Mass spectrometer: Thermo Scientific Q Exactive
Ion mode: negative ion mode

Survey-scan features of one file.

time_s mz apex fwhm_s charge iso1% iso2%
64 159.939 2.8e5 6 - - -
64 161.936 1.1e5 5 - - -
64 143.916 8.7e4 4 - - -
64 158.941 4.5e4 4 - - -
65 99.926 1.9e5 8 - - -
66 142.925 7.9e4 5 - - -
67 626.271 7.2e4 4 - - -
67 598.130 2.5e5 2 - - -
67 672.149 2.4e5 2 - - -
67 746.168 1.5e5 2 - - -
67 114.934 9.3e4 7 - - -
67 115.921 6.7e4 5 - - -
68 865.502 1.4e5 4 1 64 -
68 671.267 8.6e4 3 - - -
68 357.192 7.2e4 3 - - -
68 250.145 3.1e5 7 - - -
68 655.421 2.5e5 7 - - -
68 581.049 2.1e5 4 - - -
68 395.244 1.6e5 7 - - -
68 484.305 1.5e5 3 - - -
68 445.084 1.4e5 5 - - -
68 523.079 1.3e5 5 - - -
68 225.032 1.3e5 6 - - -
68 621.110 1.1e5 3 - - -
68 344.174 9.1e4 5 - - -
69 293.179 3.3e5 6 - - -
69 722.599 2.7e5 7 - - -
69 671.107 2.1e5 5 - - -
69 507.085 2.0e5 5 - - -
69 455.191 2.0e5 3 - - -
69 436.273 1.9e5 6 - - -
69 455.319 1.6e5 6 - - -
69 451.306 1.5e5 6 - - -
69 433.140 1.4e5 5 - - -
69 483.222 1.3e5 4 - - -
69 656.143 1.2e5 3 - - -
69 463.095 8.7e4 3 - - -
69 430.390 6.7e4 6 - - -
70 507.030 3.2e5 6 1 40 29
70 543.082 1.7e5 5 - - -
70 92.022 1.4e5 5 - - -
70 441.303 1.3e5 5 - - -
70 317.072 1.1e5 4 - - -
70 410.222 1.0e5 3 - - -
70 74.991 3.0e5 6 - - -
70 415.307 2.8e5 7 1 32 -
70 167.020 2.7e5 15 - - -
70 431.032 2.2e5 6 - - -
70 653.301 1.8e5 3 - - -
70 117.929 1.7e5 19 - - -
70 479.070 1.7e5 4 - - -
70 196.011 1.3e5 5 - - -
70 227.005 1.2e5 5 - - -
70 165.110 1.2e5 5 - - -
70 376.271 1.1e5 5 - - -
70 351.166 9.3e4 6 - - -
70 167.044 8.4e4 4 - - -
71 343.170 3.0e5 10 - - -
71 319.231 2.8e5 5 - - -
71 466.302 2.6e5 4 - - -
71 672.137 2.6e5 5 - - -
71 413.272 2.5e5 6 - - -
71 443.248 2.3e5 7 - - -
71 357.014 2.0e5 6 - - -
71 279.162 2.0e5 10 - - -
71 205.160 2.0e5 7 - - -
71 389.077 1.8e5 5 - - -
71 396.278 1.8e5 10 - - -
71 413.291 1.7e5 6 - - -
71 868.606 1.4e5 3 - - -
71 255.197 1.3e5 5 - - -
71 226.007 1.3e5 6 - - -
71 437.291 1.2e5 3 - - -
71 713.574 1.2e5 5 - - -
71 669.163 1.1e5 5 - - -
71 456.182 1.0e5 4 - - -
71 100.737 8.7e4 5 - - -
71 404.302 8.6e4 5 - - -
71 433.012 3.2e5 6 1 28 -
71 375.025 2.5e5 6 - - -
71 309.174 2.2e5 4 - - -
71 243.070 2.1e5 7 - - -
71 418.602 1.9e5 6 - - -
71 415.288 1.7e5 6 - - -
71 467.244 1.6e5 5 - - -
71 249.150 1.5e5 7 - - -
71 461.312 1.3e5 5 - - -
71 372.275 1.2e5 4 - - -
71 426.291 1.1e5 3 - - -
71 429.073 9.6e4 3 - - -
72 315.058 2.4e5 6 - - -
72 294.982 1.8e5 3 - - -
72 434.237 1.6e5 3 - - -
72 443.319 1.6e5 6 - - -
72 339.327 1.4e5 3 - - -
72 367.358 1.4e5 3 - - -
72 479.338 1.2e5 6 - - -
72 816.576 3.6e5 3 1 40 -
72 321.174 2.7e5 5 - - -
72 242.056 2.6e5 7 - - -
72 223.134 2.4e5 14 - - -
72 432.221 2.1e5 3 - - -
72 866.592 2.1e5 3 1 48 -
72 297.280 2.1e5 3 - - -
72 273.127 2.0e5 3 - - -
72 421.300 1.9e5 7 - - -
72 394.260 1.8e5 2 - - -
72 309.280 1.8e5 2 - - -
72 361.045 1.7e5 4 - - -
72 685.543 1.6e5 5 - - -
72 226.025 1.5e5 7 - - -
72 222.922 1.2e5 6 - - -
73 402.020 2.6e5 3 - - -
73 377.004 2.4e5 3 - - -
73 358.994 2.2e5 4 - - -
73 405.286 1.9e5 6 - - -
73 412.065 1.8e5 5 - - -
73 411.334 1.7e5 3 - - -
73 215.967 1.6e5 5 - - -
73 435.046 1.1e5 3 - - -
73 341.004 1.1e5 2 - - -
73 230.986 9.1e4 2 - - -
73 356.190 3.2e5 3 - - -
73 301.006 3.0e5 6 - - -
73 315.254 3.0e5 4 - - -
73 354.175 2.9e5 2 - - -
73 486.080 2.8e5 3 - - -
73 241.217 2.4e5 5 - - -
73 339.291 1.7e5 3 - - -
73 433.049 1.7e5 4 - - -
73 496.045 1.6e5 10 - - -
73 280.094 1.1e5 11 - - -
74 300.200 3.6e5 3 - - -
74 253.217 3.5e5 3 - - -
74 304.159 3.4e5 3 - - -
74 578.346 3.3e5 3 - - -
74 273.186 3.2e5 3 - - -
74 227.202 3.0e5 4 - - -
74 221.155 2.9e5 10 - - -
74 328.159 2.8e5 2 - - -
74 375.035 2.7e5 2 - - -
74 265.075 2.3e5 10 - - -
74 447.134 2.2e5 2 - - -
74 295.228 2.1e5 3 - - -
74 191.181 2.0e5 2 - - -
74 305.161 1.9e5 8 - - -
74 236.096 1.7e5 9 - - -
74 211.134 1.5e5 10 - - -
74 345.155 1.4e5 7 - - -
75 241.039 3.6e5 6 - - -
75 313.239 3.6e5 4 - - -
75 272.169 2.7e5 3 - - -
75 331.176 2.6e5 7 - - -
75 311.223 2.5e5 4 - - -
75 285.207 2.3e5 5 - - -
75 307.195 2.3e5 5 - - -
75 286.185 2.2e5 3 - - -
75 241.108 1.9e5 12 - - -
75 155.108 1.6e5 9 - - -
75 363.203 1.5e5 9 - - -
75 241.181 1.1e5 9 - - -
75 276.127 3.6e5 4 - - -
75 257.139 3.2e5 9 - - -
75 309.171 2.8e5 6 - - -
75 335.171 2.6e5 9 - - -
75 349.187 2.4e5 7 - - -
75 315.145 2.2e5 9 - - -
75 347.171 2.1e5 10 - - -
75 391.198 2.0e5 5 - - -
75 240.106 1.9e5 6 - - -
75 271.119 1.8e5 8 - - -
75 180.034 1.7e5 12 - - -
75 285.134 1.7e5 7 - - -
75 405.213 1.5e5 7 - - -
75 373.187 1.4e5 7 - - -
75 283.192 1.4e5 4 - - -
75 227.165 1.4e5 7 - - -
75 327.254 1.3e5 4 - - -
75 375.203 1.3e5 12 - - -
75 216.106 1.3e5 8 - - -
75 206.057 1.3e5 10 - - -
75 407.229 1.2e5 5 - - -
75 151.051 1.2e5 13 - - -
75 125.061 1.1e5 9 - - -
75 357.192 1.1e5 7 - - -
75 215.165 1.1e5 7 - - -
75 227.093 1.1e5 7 - - -
75 197.082 1.0e5 10 - - -
75 393.213 1.0e5 7 - - -
76 201.113 3.5e5 9 - - -
76 451.214 3.3e5 8 - - -
76 236.971 3.2e5 11 - - -
76 333.156 2.9e5 8 - - -
76 239.129 2.7e5 8 - - -
76 275.114 2.7e5 8 - - -
76 229.108 2.4e5 10 - - -
76 315.181 2.4e5 6 - - -
76 236.105 2.0e5 6 - - -
76 303.145 2.0e5 9 - - -
76 227.129 1.8e5 7 - - -
